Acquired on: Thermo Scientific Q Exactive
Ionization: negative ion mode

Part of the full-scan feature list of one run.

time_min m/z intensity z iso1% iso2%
13.40 103.040 6.1e5 - - -
13.40 98.025 4.8e5 - - -
13.40 111.020 4.2e5 - - -
13.44 119.035 1.3e6 1 5 -
14.82 119.035 2.0e6 1 4 1
14.82 75.009 1.9e6 1 2 -
15.07 119.035 2.7e6 1 5 -
15.07 75.009 2.3e6 1 2 -
15.07 103.040 5.1e5 - - -
15.07 98.025 3.8e5 - - -
15.42 119.035 3.7e6 1 5 -
15.42 75.008 2.5e6 1 2 -
15.42 103.040 6.3e5 - - -
15.42 98.025 4.5e5 - - -
15.49 129.056 7.3e5 - - -
15.55 147.030 7.7e5 1 5 -
15.55 116.072 6.5e5 - - -
15.56 133.014 4.4e5 1 5 -
15.57 191.020 8.1e6 1 7 1
15.57 116.929 1.4e6 - - -
15.57 111.009 6.4e5 1 5 -
15.57 88.988 5.8e5 - - -
15.58 196.895 1.1e6 - - -
15.59 78.959 5.0e6 - - -
15.60 96.970 1.6e7 1 0 1
15.60 194.946 1.1e6 - - -
15.61 176.936 5.1e5 - - -
15.61 254.913 4.4e5 - - -
15.68 174.947 1.3e6 - - -
15.76 119.035 6.9e6 1 4 -
15.76 134.047 3.2e6 1 5 -
15.76 89.024 2.5e6 1 3 -
15.76 75.008 2.3e6 - - -
15.76 120.035 1.2e6 - - -
15.76 103.040 5.7e5 - - -
15.76 87.009 4.1e5 - - -
15.77 111.020 4.8e5 - - -
15.85 121.031 5.2e6 1 1 1
15.85 119.035 1.6e6 1 4 -
15.85 130.087 1.5e6 1 6 -
15.85 120.035 7.6e5 - - -
15.89 294.993 5.2e5 - - -
15.94 119.035 2.1e6 1 4 -
15.94 103.040 5.1e5 - - -
15.94 111.020 4.3e5 - - -
15.95 96.960 6.4e5 - - -
16.11 119.035 3.3e6 1 5 -
16.11 75.009 1.6e6 - - -
16.11 120.035 7.8e5 - - -
16.11 103.040 5.5e5 - - -
16.11 111.020 5.2e5 - - -
16.13 96.960 5.8e5 - - -
16.15 134.047 2.6e6 1 5 -
16.15 94.030 3.9e5 - - -
16.15 130.061 3.9e5 - - -
16.62 119.035 1.7e6 1 4 -
16.64 134.047 2.5e6 1 5 -
16.64 120.035 4.7e5 - - -
16.66 111.020 4.0e5 - - -
17.08 194.906 4.8e6 - - -
17.08 195.906 8.2e5 - - -
17.08 272.883 4.1e5 - - -
17.11 119.035 3.9e6 1 5 37
17.11 75.008 1.7e6 - - -
17.11 120.035 5.7e5 - - -
17.11 103.040 5.6e5 - - -
17.11 111.020 4.7e5 - - -
17.33 121.031 4.9e6 - - -
17.33 119.035 3.8e6 1 5 -
17.33 120.035 6.0e5 - - -
17.48 119.035 2.5e6 1 5 -
17.59 126.905 1.8e6 - - -
17.59 96.960 4.7e5 - - -
17.65 119.035 1.2e6 - - -
17.67 235.953 2.0e6 - - -
17.89 154.948 8.5e5 - - -
17.94 155.002 9.3e6 1 2 4
17.94 156.001 5.0e5 - - -
17.95 76.970 3.9e5 - - -
17.96 172.958 2.2e6 - - -
17.99 94.981 7.3e6 - - -
17.99 95.980 3.9e5 - - -
18.05 76.970 3.9e5 - - -
